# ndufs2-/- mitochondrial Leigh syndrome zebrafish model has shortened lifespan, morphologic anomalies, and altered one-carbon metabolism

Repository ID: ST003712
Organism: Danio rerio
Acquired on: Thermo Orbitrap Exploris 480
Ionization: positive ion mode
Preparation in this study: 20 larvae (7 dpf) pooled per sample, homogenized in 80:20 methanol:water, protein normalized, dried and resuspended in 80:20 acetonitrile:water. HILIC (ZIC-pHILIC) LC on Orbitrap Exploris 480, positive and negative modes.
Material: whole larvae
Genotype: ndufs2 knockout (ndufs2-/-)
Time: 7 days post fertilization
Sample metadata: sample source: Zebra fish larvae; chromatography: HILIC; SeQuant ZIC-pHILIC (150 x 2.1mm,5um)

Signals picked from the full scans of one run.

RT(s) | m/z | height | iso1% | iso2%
335 | 118.086 | 3.8e8 | 0 | -
335 | 137.046 | 3.6e6 | 7 | -
336 | 118.086 | 3.8e8 | 0 | -
336 | 132.102 | 3.4e8 | 6 | -
336 | 86.097 | 5.5e7 | 6 | -
336 | 235.166 | 3.1e7 | 12 | 1
336 | 156.042 | 1.2e7 | 4 | 7
336 | 321.202 | 1.0e7 | 15 | -
336 | 122.081 | 2.0e6 | - | -
336 | 269.089 | 1.9e6 | 11 | 14
337 | 204.123 | 1.8e8 | 9 | 1
337 | 86.096 | 5.2e7 | 6 | -
337 | 176.140 | 3.1e7 | 9 | -
337 | 257.148 | 1.1e7 | 11 | -
337 | 140.068 | 9.1e6 | 7 | -
337 | 212.103 | 6.7e6 | 9 | -
337 | 273.122 | 2.2e6 | 10 | 8
339 | 118.086 | 3.3e8 | 6 | -
339 | 132.103 | 9.9e6 | - | -
339 | 132.104 | 4.6e6 | - | -
340 | 86.096 | 4.8e7 | 6 | -
340 | 133.105 | 2.0e7 | 3 | -
340 | 220.118 | 6.2e6 | 7 | -
340 | 212.103 | 5.6e6 | 11 | -
342 | 118.088 | 2.6e6 | - | -
343 | 132.102 | 3.3e8 | 4 | -
343 | 165.051 | 2.4e6 | - | -
345 | 86.097 | 5.3e7 | - | -
345 | 114.066 | 3.6e6 | - | -
349 | 118.086 | 9.2e7 | - | -
349 | 86.097 | 4.5e7 | 6 | -
349 | 165.051 | 2.6e6 | - | -
349 | 170.129 | 2.2e6 | - | -
349 | 176.066 | 2.0e6 | 10 | -
350 | 162.076 | 2.8e6 | - | -
352 | 132.102 | 2.0e8 | - | -
352 | 248.150 | 1.2e7 | 13 | 1
353 | 182.068 | 2.1e6 | 8 | -
353 | 205.097 | 1.9e6 | - | -
355 | 132.102 | 1.3e8 | - | -
355 | 119.090 | 2.5e6 | - | -
357 | 152.057 | 9.1e7 | 6 | -
357 | 205.097 | 1.7e7 | - | -
357 | 196.021 | 2.0e6 | 6 | -
359 | 152.057 | 1.0e8 | 0 | -
359 | 174.039 | 2.2e7 | - | -
359 | 303.107 | 3.1e6 | 11 | -
360 | 118.086 | 2.2e7 | - | -
360 | 153.054 | 2.0e6 | 7 | -
362 | 152.057 | 1.1e8 | 0 | -
362 | 174.039 | 2.3e7 | 6 | -
362 | 627.188 | 2.2e7 | 19 | 2
362 | 325.089 | 9.9e6 | 10 | -
363 | 204.135 | 4.4e7 | 0 | 1
363 | 205.097 | 2.4e7 | 12 | 1
363 | 188.071 | 2.1e7 | 12 | 1
363 | 150.059 | 1.1e7 | 6 | 10
363 | 153.060 | 5.7e6 | 3 | -
363 | 210.110 | 2.7e6 | 7 | -
363 | 275.161 | 2.3e6 | 15 | -
365 | 152.057 | 9.0e7 | 0 | -
365 | 118.086 | 1.4e7 | - | -
365 | 190.013 | 1.3e7 | 6 | 9
366 | 204.135 | 6.3e7 | 0 | 1
366 | 205.138 | 5.3e6 | 3 | -
367 | 150.059 | 1.3e7 | 6 | -
367 | 165.051 | 3.3e6 | - | -
367 | 104.071 | 3.0e6 | - | -
367 | 146.118 | 2.4e6 | - | -
370 | 238.094 | 5.2e6 | 10 | -
370 | 104.071 | 4.9e6 | 5 | -
372 | 152.057 | 1.3e7 | - | -
372 | 165.051 | 4.1e6 | 14 | -
372 | 199.091 | 4.1e6 | - | -
373 | 220.070 | 8.4e6 | - | -
373 | 170.129 | 3.9e6 | 8 | -
376 | 198.084 | 3.7e6 | - | -
376 | 114.066 | 3.0e6 | - | -
376 | 198.083 | 2.3e6 | - | -
377 | 199.091 | 4.9e7 | - | -
377 | 220.070 | 3.1e7 | 8 | 1
377 | 156.077 | 1.2e7 | 8 | -
377 | 256.141 | 4.7e6 | - | -
377 | 116.071 | 4.5e6 | - | -
377 | 439.119 | 2.4e6 | - | -
377 | 417.138 | 2.0e6 | 17 | -
379 | 236.044 | 2.3e7 | 9 | 1
379 | 110.071 | 5.9e6 | - | -
380 | 205.101 | 2.7e6 | 10 | -
380 | 258.026 | 2.4e6 | - | -
382 | 198.088 | 5.5e8 | - | -
382 | 118.086 | 8.1e7 | - | -
383 | 118.086 | 1.1e8 | 0 | -
383 | 116.071 | 1.0e8 | 0 | 1
383 | 242.052 | 3.2e6 | - | -
383 | 461.114 | 1.8e6 | - | -
385 | 178.119 | 7.2e6 | 8 | -
385 | 114.066 | 4.2e6 | - | -
385 | 122.081 | 2.9e6 | - | -
386 | 118.086 | 1.5e8 | 0 | -
386 | 236.044 | 2.1e7 | - | -
386 | 117.074 | 8.6e6 | 2 | 6
386 | 119.090 | 7.6e6 | 3 | -
386 | 219.134 | 5.1e6 | 11 | -
386 | 241.155 | 4.6e6 | - | -
386 | 120.066 | 3.6e6 | - | -
386 | 176.128 | 3.0e6 | 8 | -
387 | 198.088 | 5.7e8 | 9 | 1
387 | 116.071 | 1.5e8 | 0 | -
387 | 156.077 | 1.1e7 | - | -
387 | 199.085 | 6.4e6 | 10 | -
387 | 110.071 | 6.0e6 | 6 | -
387 | 180.077 | 4.2e6 | 8 | -
387 | 152.082 | 4.1e6 | 10 | -
387 | 417.150 | 2.4e6 | 19 | -
387 | 212.095 | 2.2e6 | - | -
389 | 116.071 | 1.3e8 | 0 | -
389 | 146.118 | 1.3e7 | 15 | -
389 | 215.139 | 6.4e6 | 10 | -
389 | 760.586 | 4.2e6 | - | -
390 | 118.086 | 1.3e8 | - | -
390 | 203.139 | 2.1e7 | 13 | -
390 | 114.066 | 4.6e6 | - | -
392 | 146.118 | 3.0e7 | 6 | -
392 | 241.155 | 9.1e6 | 13 | -
392 | 170.093 | 6.6e6 | - | -
393 | 116.071 | 6.2e7 | - | -
393 | 160.133 | 1.1e7 | 15 | -
393 | 303.156 | 7.3e6 | 16 | -
393 | 190.144 | 3.2e6 | - | -
393 | 259.129 | 1.9e6 | - | -
395 | 171.113 | 1.3e7 | 10 | -
395 | 174.149 | 4.4e6 | 10 | -
395 | 118.123 | 2.5e6 | - | -
396 | 198.160 | 2.7e6 | 11 | -
396 | 162.113 | 2.1e6 | - | -
397 | 190.144 | 1.5e7 | 10 | -
397 | 132.102 | 6.8e6 | - | -
397 | 229.155 | 4.9e6 | 11 | -
397 | 183.062 | 3.4e6 | - | -
397 | 134.118 | 3.3e6 | 7 | -
397 | 116.107 | 2.7e6 | 6 | -
397 | 231.171 | 2.4e6 | 13 | -
400 | 203.140 | 6.7e6 | - | -
402 | 178.119 | 6.6e6 | 7 | -
402 | 163.116 | 5.4e6 | - | -
402 | 170.129 | 3.1e6 | 10 | -
403 | 162.113 | 9.3e7 | 0 | -
403 | 182.082 | 7.1e6 | - | -
406 | 162.113 | 1.4e8 | 0 | 1
406 | 163.116 | 1.0e7 | 3 | -
407 | 183.062 | 3.7e6 | - | -
407 | 261.145 | 2.6e6 | 12 | -
407 | 181.029 | 2.2e6 | - | -
409 | 182.081 | 3.2e7 | 0 | 1
409 | 146.118 | 1.4e7 | 8 | 1
409 | 165.055 | 5.2e6 | 9 | 14
410 | 162.113 | 8.7e7 | - | -
410 | 183.085 | 3.2e6 | 5 | -
412 | 160.134 | 2.6e7 | 10 | -
412 | 146.118 | 1.3e7 | 8 | 1
416 | 160.134 | 9.9e6 | - | -
416 | 104.071 | 4.0e6 | - | -
416 | 157.061 | 2.9e6 | 8 | -
417 | 238.058 | 2.5e6 | 8 | -
417 | 192.123 | 1.9e6 | 9 | -
419 | 216.081 | 2.2e6 | 9 | 4
422 | 132.102 | 4.3e6 | - | -
422 | 114.066 | 3.9e6 | - | -
422 | 170.093 | 2.2e6 | 7 | -
422 | 90.055 | 2.2e6 | - | -
423 | 236.078 | 6.8e6 | - | -
425 | 276.071 | 1.7e7 | - | -
425 | 118.086 | 8.5e6 | - | -
425 | 239.151 | 2.4e6 | 13 | -
426 | 254.089 | 3.5e7 | - | -
426 | 104.071 | 1.1e7 | - | -
427 | 289.140 | 4.4e7 | 12 | 1
427 | 90.055 | 1.3e7 | 3 | -
427 | 104.107 | 9.6e6 | - | -
429 | 122.081 | 6.1e6 | - | -
430 | 254.089 | 6.0e7 | 10 | 1
430 | 236.078 | 4.0e7 | 11 | 1
430 | 276.071 | 2.8e7 | 9 | 1
430 | 292.045 | 2.1e7 | 10 | 7
430 | 194.068 | 8.2e6 | 7 | -
430 | 210.063 | 7.1e6 | 7 | -
430 | 529.152 | 2.5e6 | 18 | -
430 | 133.061 | 1.9e6 | - | -
433 | 104.107 | 2.7e7 | - | -
435 | 122.081 | 1.0e8 | 4 | -
435 | 104.107 | 3.8e7 | - | -
435 | 194.068 | 5.5e6 | 11 | -
436 | 375.163 | 4.7e6 | 16 | -
436 | 251.141 | 3.0e6 | 12 | -
437 | 245.114 | 1.4e8 | 11 | 1
437 | 133.080 | 5.3e6 | - | -
439 | 122.081 | 5.1e8 | - | -
439 | 133.080 | 1.2e7 | - | -
439 | 190.130 | 5.4e6 | - | -
439 | 133.074 | 2.8e6 | - | -
440 | 170.033 | 2.2e6 | - | -
442 | 122.081 | 8.2e8 | 0 | 1
442 | 132.077 | 6.4e8 | 0 | -
442 | 104.107 | 4.7e7 | - | -
443 | 132.077 | 8.0e8 | 0 | 1
443 | 104.071 | 3.3e7 | 5 | -
443 | 123.085 | 3.2e7 | 2 | -
443 | 258.110 | 1.0e7 | - | -
444 | 132.077 | 9.4e8 | 0 | 1
444 | 263.147 | 1.1e8 | 8 | 1
444 | 104.107 | 6.4e7 | - | -
444 | 156.077 | 1.1e7 | - | -
444 | 120.066 | 4.8e6 | - | -
444 | 525.286 | 4.6e6 | 20 | -
444 | 154.059 | 4.0e6 | 5 | -
444 | 264.144 | 2.2e6 | - | -
446 | 132.077 | 1.0e9 | 0 | -
446 | 122.081 | 9.3e8 | 0 | 1
446 | 123.085 | 4.0e7 | 13 | -
446 | 133.074 | 1.1e7 | 6 | -
447 | 132.077 | 8.9e8 | 5 | 1
447 | 258.110 | 2.6e7 | 8 | 1
447 | 114.066 | 1.3e7 | 5 | -
449 | 102.055 | 6.3e6 | 7 | -
449 | 110.071 | 6.2e6 | - | -
450 | 156.077 | 1.6e8 | - | -
450 | 104.107 | 9.5e7 | 5 | -
450 | 120.066 | 6.7e7 | 4 | 1
452 | 122.081 | 4.8e8 | 3 | -
452 | 156.077 | 2.0e8 | - | -
452 | 90.055 | 4.5e7 | 4 | 1
452 | 118.086 | 5.3e6 | - | -
452 | 180.052 | 4.8e6 | 7 | 6
452 | 132.102 | 4.4e6 | - | -
452 | 148.133 | 2.7e6 | - | -
452 | 367.067 | 2.3e6 | 11 | 33
453 | 120.066 | 6.5e7 | 4 | 1
453 | 90.055 | 4.7e7 | 4 | -
453 | 110.071 | 1.1e7 | 5 | -
453 | 178.059 | 2.9e6 | - | -
453 | 157.074 | 2.7e6 | 10 | -
455 | 132.077 | 5.5e8 | 4 | -
455 | 156.077 | 2.3e8 | 6 | -
455 | 126.022 | 1.1e7 | - | -
456 | 104.107 | 1.0e8 | - | -
456 | 90.055 | 4.0e7 | 4 | -
456 | 205.071 | 2.3e6 | 10 | -
457 | 156.077 | 1.4e8 | 10 | -
457 | 146.093 | 1.1e7 | 6 | -
459 | 132.077 | 1.8e8 | - | -
459 | 122.081 | 1.5e8 | - | -
459 | 104.107 | 1.0e8 | 5 | -
459 | 110.027 | 9.6e6 | 2 | 4
459 | 148.133 | 3.2e6 | 9 | -
459 | 497.126 | 2.0e6 | - | -
460 | 122.081 | 1.2e8 | - | -
460 | 276.156 | 4.2e7 | 0 | 1
460 | 147.077 | 1.2e7 | - | -
460 | 277.159 | 4.9e6 | 5 | -
460 | 130.050 | 4.4e6 | - | -
460 | 290.135 | 3.7e6 | 10 | -
460 | 127.025 | 3.5e6 | - | -
460 | 622.141 | 2.3e6 | 11 | 18
460 | 217.082 | 2.3e6 | 10 | -
462 | 104.107 | 1.1e8 | 5 | -
462 | 132.077 | 1.1e8 | - | -
462 | 251.037 | 2.3e7 | 3 | 8
462 | 501.067 | 3.6e6 | - | -
462 | 626.081 | 2.4e6 | - | -
462 | 84.044 | 1.8e6 | - | -
463 | 126.022 | 1.6e8 | 0 | 5
463 | 122.081 | 1.0e8 | 0 | -
463 | 104.107 | 9.9e7 | 6 | -
463 | 143.049 | 2.5e6 | - | -
463 | 265.086 | 2.0e6 | 10 | -
464 | 132.077 | 1.3e8 | - | -
464 | 189.124 | 3.5e6 | 10 | -
464 | 522.121 | 2.3e6 | - | -
464 | 773.078 | 2.0e6 | - | -
466 | 104.071 | 1.3e7 | - | -
466 | 148.080 | 1.2e7 | 2 | -
467 | 147.077 | 2.4e8 | 0 | 1
467 | 104.107 | 9.4e7 | - | -
467 | 130.050 | 8.2e7 | 4 | 1
467 | 84.045 | 9.7e6 | 6 | -
467 | 131.053 | 4.3e6 | 10 | -
467 | 176.103 | 4.2e6 | - | -
467 | 123.085 | 3.8e6 | - | -
467 | 101.071 | 2.4e6 | - | -
469 | 130.050 | 6.9e7 | 4 | 1
469 | 148.080 | 1.3e7 | 2 | -
469 | 87.044 | 1.1e7 | - | -
469 | 86.060 | 9.0e6 | - | -
469 | 169.059 | 2.7e6 | 7 | -
470 | 147.077 | 1.5e8 | 0 | 1
470 | 664.117 | 3.9e7 | 23 | 4
470 | 177.124 | 1.0e7 | - | -
472 | 104.071 | 6.9e7 | 0 | -
472 | 118.086 | 7.9e6 | - | -
472 | 105.074 | 2.8e6 | 10 | -
472 | 229.119 | 1.9e6 | 10 | -
473 | 104.071 | 6.4e7 | 0 | -
473 | 86.060 | 1.1e7 | 4 | -
473 | 133.061 | 9.8e6 | 4 | -
473 | 90.055 | 6.0e6 | - | -
473 | 110.071 | 2.6e6 | - | -
473 | 686.099 | 2.1e6 | 22 | 5
476 | 104.107 | 7.8e7 | 0 | -
476 | 104.071 | 6.1e7 | - | -
476 | 177.124 | 1.3e7 | 7 | -
476 | 87.044 | 1.1e7 | 4 | -
476 | 133.061 | 1.1e7 | 4 | -
476 | 118.086 | 9.2e6 | - | -
477 | 202.065 | 9.8e6 | - | -
479 | 147.077 | 2.8e7 | 6 | -
479 | 261.109 | 1.0e7 | 11 | 1
479 | 118.061 | 2.7e6 | - | -
479 | 246.145 | 2.3e6 | 11 | -
480 | 104.107 | 5.7e7 | 0 | -
480 | 810.134 | 2.2e6 | 24 | -
482 | 122.081 | 4.6e7 | - | -
482 | 202.065 | 1.7e7 | 8 | 5
482 | 401.107 | 4.2e6 | 13 | 9
482 | 198.088 | 2.1e6 | - | -
483 | 106.050 | 1.1e7 | 4 | -
483 | 175.072 | 5.3e6 | - | -
483 | 212.096 | 2.3e6 | - | -
484 | 348.071 | 1.0e7 | 10 | 1
484 | 666.133 | 6.5e6 | 21 | 4
484 | 330.074 | 6.2e6 | 11 | 5
484 | 148.061 | 3.9e6 | - | -
484 | 346.048 | 3.8e6 | 12 | 6
486 | 184.074 | 6.7e7 | - | -
486 | 308.092 | 4.5e7 | 11 | 4
486 | 156.077 | 3.4e7 | - | -
487 | 122.081 | 3.4e7 | - | -
487 | 176.103 | 7.0e6 | 8 | -
487 | 216.064 | 4.8e6 | 6 | -
487 | 303.130 | 2.1e6 | 12 | -
489 | 148.061 | 1.3e8 | 0 | -
489 | 104.107 | 3.7e7 | - | -
489 | 106.050 | 1.4e7 | - | -
489 | 262.051 | 5.0e6 | - | -
490 | 367.140 | 1.9e7 | 10 | 2
490 | 157.061 | 2.5e6 | 9 | -
491 | 149.064 | 1.5e7 | 2 | 1
493 | 148.061 | 3.1e8 | 0 | 1
493 | 184.074 | 2.1e8 | 5 | 1
493 | 175.072 | 6.2e7 | 8 | 1
493 | 130.050 | 3.9e7 | 6 | -
493 | 84.044 | 1.7e7 | 5 | -
493 | 102.055 | 1.1e7 | 5 | -
493 | 206.056 | 7.2e6 | 4 | -
493 | 222.030 | 6.8e6 | 4 | 6
493 | 159.077 | 3.6e6 | 8 | -
493 | 245.114 | 2.9e6 | 12 | -
493 | 1077.273 | 2.2e6 | - | -
494 | 104.107 | 2.2e7 | - | -
494 | 104.071 | 4.7e6 | - | -
494 | 1077.091 | 2.4e6 | - | -
496 | 156.077 | 2.3e7 | - | -
496 | 374.097 | 1.9e6 | - | -
497 | 148.061 | 1.8e8 | 9 | -
497 | 162.076 | 2.9e7 | 7 | 1
497 | 134.045 | 7.5e6 | 7 | -
497 | 315.167 | 4.5e6 | 12 | -
499 | 184.074 | 1.3e8 | - | -
499 | 177.062 | 1.4e7 | - | -
499 | 199.044 | 1.2e7 | 2 | -
499 | 144.066 | 3.6e6 | 6 | -
499 | 198.088 | 2.7e6 | - | -
500 | 162.076 | 2.8e7 | 7 | 1
500 | 118.086 | 5.0e6 | - | -
500 | 262.051 | 4.1e6 | - | -
500 | 336.141 | 2.9e6 | 15 | -
501 | 177.062 | 4.6e7 | 4 | 1
501 | 122.081 | 3.0e7 | - | -
501 | 134.045 | 1.2e7 | 4 | -
503 | 134.056 | 4.1e6 | 4 | -
503 | 375.099 | 2.2e6 | 11 | -
504 | 199.044 | 2.3e7 | 5 | 1
504 | 215.018 | 9.3e6 | 5 | 7
504 | 489.115 | 5.7e6 | 16 | -
506 | 177.062 | 4.7e7 | 4 | 1
507 | 315.080 | 4.9e6 | 10 | -
507 | 331.045 | 1.9e6 | 10 | -
509 | 106.086 | 2.1e6 | 5 | -
509 | 275.053 | 1.8e6 | 7 | -
510 | 184.074 | 3.0e7 | - | -
511 | 156.077 | 1.4e7 | - | -
511 | 142.027 | 8.4e6 | - | -
511 | 299.122 | 3.9e6 | 17 | -
511 | 271.104 | 1.9e6 | 9 | -
513 | 277.140 | 1.1e8 | - | -
513 | 259.129 | 3.2e6 | - | -
513 | 315.096 | 2.2e6 | 11 | 7
514 | 142.027 | 2.3e7 | 3 | 1
514 | 118.086 | 5.3e6 | - | -
516 | 299.122 | 5.4e6 | 13 | -
